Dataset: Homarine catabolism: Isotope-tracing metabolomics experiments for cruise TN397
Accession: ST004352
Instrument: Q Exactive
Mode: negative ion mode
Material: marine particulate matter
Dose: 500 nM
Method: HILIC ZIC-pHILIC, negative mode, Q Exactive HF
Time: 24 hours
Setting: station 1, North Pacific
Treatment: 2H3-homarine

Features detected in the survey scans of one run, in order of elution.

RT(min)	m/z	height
14.14	123.0302	5.2e4
14.15	61.0174	3.7e5
14.17	61.0038	6.3e4
14.17	108.0445	5.2e4
14.18	61.0269	7.9e4
14.20	158.0353	7.2e4
14.20	137.0541	6.4e4
14.20	149.0348	4.9e4
14.21	165.0408	6.0e4
14.23	97.9720	5.7e4
14.25	158.0465	1.3e5
14.25	183.0671	1.3e5
14.25	117.0448	8.4e4
14.25	205.1595	6.5e4
14.25	149.0825	6.0e4
14.26	116.0244	2.6e5
14.26	177.0777	2.5e5
14.26	119.0241	2.0e5
14.26	135.0554	1.8e5
14.26	96.0080	1.6e5
14.26	202.0732	1.6e5
14.26	108.0386	1.5e5
14.26	115.0292	1.2e5
14.26	203.0934	9.8e4
14.26	199.0734	8.9e4
14.26	93.0277	8.1e4
14.26	141.0661	7.4e4
14.26	92.0131	6.8e4
14.26	180.0774	6.5e4
14.26	177.0412	6.2e4
14.26	93.0196	5.6e4
14.26	168.0408	5.6e4
14.28	124.0506	5.3e5
14.28	121.0397	3.6e5
14.28	96.0556	2.4e5
14.28	190.0730	1.7e5
14.28	120.0193	1.5e5
14.28	100.0393	1.4e5
14.28	117.0197	1.3e5
14.28	174.0667	1.2e5
14.28	200.0938	1.0e5
14.28	115.0058	8.7e4
14.28	213.0892	8.7e4
14.28	126.0299	7.5e4
14.28	93.0447	7.3e4
14.28	96.0444	6.7e4
14.28	80.0107	5.6e4
14.28	259.0227	5.4e4
14.28	218.1047	5.2e4
14.29	186.0780	3.1e5
14.29	114.0186	2.2e5
14.29	190.9744	1.4e5
14.29	201.0779	1.4e5
14.29	185.0827	1.3e5
14.29	178.0616	1.0e5
14.29	237.0892	8.8e4
14.29	151.0505	8.2e4
14.29	143.0354	8.1e4
14.29	66.0166	7.6e4
14.29	119.0353	6.9e4
14.29	118.0037	6.2e4
14.29	131.0435	5.9e4
14.29	109.0033	5.4e4
14.31	91.0210	3.0e5
14.31	173.0826	1.9e5
14.31	119.0605	1.5e5
14.31	133.9842	1.4e5
14.31	61.0269	1.0e5
14.31	114.0550	6.0e4
14.31	188.0937	5.7e4
14.32	169.0513	9.0e4
14.34	237.1244	7.4e4
14.35	206.9522	1.2e5
14.37	230.1048	6.9e4
14.38	132.9834	4.2e5
14.38	134.9810	1.2e5
14.38	129.0548	7.0e4
14.38	135.0191	6.6e4
14.38	91.0389	5.8e4
14.40	214.0809	8.8e4
14.40	192.9720	7.4e4
14.40	223.0459	5.9e4
14.41	97.0032	7.8e4
14.41	177.0413	6.4e4
14.45	110.0237	1.1e5
14.45	83.0321	6.5e4
14.46	73.0158	3.1e5
14.46	61.0270	9.6e4
14.46	150.9587	6.5e4
14.48	61.0016	2.1e5
14.48	101.0346	1.0e5
14.49	117.0196	9.6e4
14.51	158.0075	2.9e5
14.51	138.0188	9.4e4
14.51	171.1384	6.1e4
14.51	137.0711	5.8e4
14.54	69.0082	3.4e5
14.54	129.0296	9.1e4
14.55	108.0193	4.7e5
14.55	172.0622	2.7e5
14.55	113.0346	2.1e5
14.55	127.0503	1.4e5
14.58	118.9410	3.8e5
14.60	73.0284	3.3e5
14.61	75.0076	3.3e5
14.63	124.0719	2.9e5
14.64	87.0440	5.4e5
14.64	226.9157	3.3e5
14.66	138.0664	5.7e5
14.66	100.9591	5.5e5
14.66	149.0460	4.7e5
14.66	407.8891	3.9e5
14.67	198.9188	3.3e5
14.69	144.0559	5.5e5
14.69	147.0668	5.3e5
14.69	97.0475	4.5e5
14.69	175.0619	4.3e5
14.70	115.0754	5.9e5
14.70	124.9540	5.3e5
14.70	76.0029	4.0e5
14.70	96.8885	3.5e5
14.72	95.9512	5.2e5
14.73	84.0080	4.5e5
14.75	98.0236	5.8e5
14.76	75.0076	4.6e5
14.76	97.0293	3.8e5
14.76	232.8743	3.6e5
14.76	101.0597	3.0e5
14.78	97.0396	5.8e5
14.78	88.0029	3.4e5
14.80	97.9649	2.5e5
14.86	61.1153	3.9e5
14.86	213.0729	2.5e5
14.86	218.8936	2.0e5
14.87	96.9099	5.0e5
14.89	91.0210	3.7e5
14.89	108.0386	2.0e5
14.90	175.0619	5.2e5
14.90	161.0461	3.3e5
14.90	114.0186	3.3e5
14.90	100.0392	2.2e5
14.90	117.0192	2.2e5
14.92	67.0290	4.0e5
14.92	121.0286	2.6e5
14.92	157.1227	2.4e5
14.94	143.1068	2.4e5
14.94	115.0391	2.2e5
14.94	183.0671	1.9e5
14.95	149.0460	3.5e5
14.95	160.0509	2.6e5
14.95	113.0346	2.2e5
14.95	95.9791	2.0e5
14.95	158.0465	1.9e5
14.95	150.0301	1.2e5
14.97	146.0351	1.8e5
14.97	123.0190	1.5e5
14.98	121.0398	5.1e5
14.98	116.0244	4.6e5
14.98	89.0134	4.1e5
14.98	119.0241	3.4e5
14.98	177.0776	3.2e5
14.98	133.0398	3.0e5
14.98	108.0556	2.9e5
14.98	96.0556	2.8e5
14.98	173.0826	2.7e5
14.98	146.0715	2.7e5
14.98	172.0622	2.6e5
14.98	84.0192	2.6e5
14.98	120.0193	2.4e5
14.98	139.0504	2.3e5
14.98	133.0591	2.2e5
14.98	94.0287	2.0e5
14.98	98.0349	1.9e5
14.98	202.0732	1.9e5
14.98	135.0667	1.7e5
14.98	169.0513	1.1e5
15.00	138.0300	2.2e5
15.00	190.0730	1.7e5
15.00	184.0624	1.6e5
15.00	164.0458	1.4e5
15.00	135.0303	1.4e5
15.00	110.0236	1.4e5
15.01	96.9415	4.1e5
15.01	137.0347	2.1e5
15.01	96.0080	1.7e5
15.01	61.0047	1.5e5
15.01	151.0505	1.4e5
15.01	79.0290	1.4e5
15.01	200.0938	1.0e5
15.03	162.0665	4.7e5
15.03	118.9410	3.4e5
15.03	152.0458	2.2e5
15.03	140.0456	2.0e5
15.03	160.0622	1.8e5
15.03	147.0304	1.7e5
15.03	185.0828	1.6e5
15.03	94.0036	1.5e5
15.03	158.0717	1.4e5
15.03	210.0784	1.3e5
15.03	179.0569	1.2e5
15.03	94.0399	1.1e5
15.06	210.0592	1.1e5
15.06	196.0624	1.1e5
15.06	115.0058	8.3e4
15.08	187.0620	2.7e5
15.08	154.0615	1.4e5
15.08	205.0729	9.1e4
15.08	112.0142	8.8e4
15.08	176.0826	8.1e4
15.08	228.0699	6.9e4
15.09	72.0080	1.4e5
15.11	66.0085	5.6e5
15.11	80.0243	7.6e4
15.13	115.0139	8.9e4
15.13	85.0396	8.8e4
15.14	76.9688	1.4e5
15.16	191.0192	7.2e4
15.16	82.0480	5.0e4
15.17	61.0431	6.2e4
15.17	149.0347	5.2e4
15.19	213.0884	5.5e4
15.19	336.8339	5.4e4
15.19	239.1056	5.1e4
15.22	61.0011	4.7e5
15.24	117.0196	1.3e5
15.24	149.0541	6.5e4
15.24	99.0077	5.6e4
15.25	121.0591	6.0e4
15.27	176.0459	7.0e4
15.27	167.0568	6.5e4
15.27	132.0387	6.5e4
15.27	151.0698	4.9e4
15.30	142.0402	1.1e5
15.30	68.0242	5.8e4
15.30	177.0411	5.6e4
15.32	128.9670	2.0e5
15.32	214.0812	8.2e4
15.32	141.0660	6.9e4
15.32	230.1049	6.8e4
15.32	135.0191	6.8e4
15.35	171.1384	6.1e4
15.36	213.0894	9.2e4
15.36	241.0846	5.4e4
15.38	132.0194	7.3e4
15.38	237.0893	6.9e4
15.41	136.9392	5.1e5
15.41	61.0270	1.1e5
15.41	96.0444	7.2e4
15.41	158.0545	6.0e4
15.41	92.9588	5.6e4
15.41	207.0884	5.5e4
15.41	118.0036	5.0e4
15.43	157.0114	5.3e4
15.44	66.0166	7.0e4
15.47	176.9321	6.6e4
15.47	99.0553	5.9e4
15.49	119.0241	1.7e5
15.49	228.0698	5.9e4
15.49	252.9212	5.0e4
15.50	101.0233	1.3e5
15.52	176.0824	7.0e4
15.52	123.0302	5.6e4
15.55	61.0360	9.4e4
15.55	148.0621	8.4e4
15.55	117.0448	7.1e4
15.55	83.9930	6.0e4
15.55	88.0393	5.1e4
15.55	239.1055	4.9e4
15.57	157.0114	5.2e4
15.60	199.0621	5.3e4
15.60	232.0840	5.0e4
15.62	115.0058	8.0e4
15.62	213.0890	7.3e4
15.62	176.0573	6.4e4
15.63	147.0668	3.6e5
15.65	61.0174	2.9e5
15.65	152.0458	2.0e5
15.65	125.0711	6.1e4
15.65	84.0444	5.8e4
15.65	131.0434	4.9e4
15.66	95.0604	1.0e5
15.66	137.0541	7.2e4
15.66	154.0614	7.0e4
15.66	93.0277	6.8e4
15.66	158.0545	5.3e4
15.68	86.0236	5.5e5
15.68	96.9763	1.1e5
15.68	178.0616	8.8e4
15.68	193.0727	8.8e4
15.68	61.0368	7.9e4
15.68	141.0297	5.9e4
15.68	124.0588	5.4e4
15.68	242.1048	5.0e4
15.69	210.9080	6.4e4
15.69	146.0463	5.6e4
15.69	243.0999	5.6e4
15.69	168.0409	5.4e4
15.69	241.0844	5.0e4
15.71	175.0242	3.2e5
15.71	71.0127	7.4e4
15.71	237.8710	5.8e4
15.71	136.0143	5.3e4
15.71	213.0886	5.1e4
15.71	215.0096	5.0e4
15.73	116.0787	5.5e4
15.74	133.0398	2.4e5
15.74	119.0241	2.2e5
15.74	104.0243	1.6e5
15.74	164.0823	1.3e5
15.74	191.0933	1.1e5
15.74	117.0198	1.1e5
15.74	156.0559	1.0e5
15.74	191.0570	9.5e4
15.74	159.0304	8.4e4
15.74	177.0413	8.2e4
15.74	126.0299	7.2e4
15.74	97.0032	7.1e4
15.74	155.0355	6.7e4
15.74	172.0510	6.5e4
15.74	229.0842	5.7e4
15.74	211.0736	5.7e4
15.74	85.0032	5.7e4
15.74	96.0318	5.6e4
15.74	164.0570	5.2e4
15.74	230.1048	5.2e4
15.74	118.0037	5.2e4
15.74	132.0387	5.1e4
15.74	153.0662	5.1e4
15.74	112.0506	5.1e4
15.76	61.0014	3.2e5
15.76	151.0618	9.6e4
15.76	96.0192	7.2e4
15.76	180.0774	6.2e4
15.76	68.0243	6.0e4
15.76	109.0033	5.6e4
15.77	240.8710	5.5e4
15.79	149.9619	4.9e4
15.81	101.0597	2.5e5
15.82	61.0271	8.4e4
15.84	194.9303	8.3e4
15.90	76.0029	2.2e5
15.92	76.9869	5.9e5
15.93	61.0174	4.5e5
15.95	122.0350	5.9e5
15.95	108.0193	3.9e5
15.95	98.0349	1.7e5
16.00	157.0114	5.3e4
16.01	122.0349	5.6e5
16.03	61.0166	5.8e5
16.03	76.9869	4.2e5
16.03	108.0192	3.9e5
16.03	138.0664	2.2e5
16.03	76.0028	2.1e5
16.03	84.0273	1.1e5
16.03	190.0730	1.1e5
16.10	166.0537	1.6e5
16.10	156.9424	6.3e4
16.10	158.0352	5.8e4
16.12	97.0033	5.4e4
16.14	132.9834	3.8e5
16.18	107.0433	4.5e5
16.18	133.0398	1.5e5
16.18	177.0412	5.1e4
16.23	61.0011	3.4e5
16.25	61.0049	5.9e4
16.26	117.0911	6.0e4
16.32	132.9834	4.5e5
16.37	122.0349	5.6e5
16.37	108.0192	3.6e5
16.37	146.0544	6.5e4
16.37	200.0574	6.2e4
16.39	142.0402	7.0e4
16.42	68.0242	6.3e4
16.46	134.9810	1.4e5
16.50	107.0368	1.0e5
16.50	225.0892	9.1e4
16.50	96.0192	5.3e4
16.53	110.0349	5.4e5
16.53	65.9974	4.2e5
16.53	108.0192	3.8e5
16.53	138.0664	3.1e5
16.53	84.0192	2.1e5
16.53	73.0158	1.9e5
16.53	79.0290	1.5e5
16.53	164.0459	1.5e5
16.53	135.0303	1.2e5
16.53	117.0196	1.1e5
16.53	88.9869	1.1e5
16.53	96.0444	7.9e4
16.53	123.0302	6.4e4
16.53	155.0355	6.3e4
16.53	84.0443	5.9e4
16.54	126.0300	8.7e4
16.54	205.0728	6.8e4
16.54	149.0541	5.8e4
16.56	76.9902	3.1e5
16.57	61.0271	9.8e4
16.57	61.0058	8.8e4
16.57	208.9497	4.9e4
16.61	61.0165	5.9e5
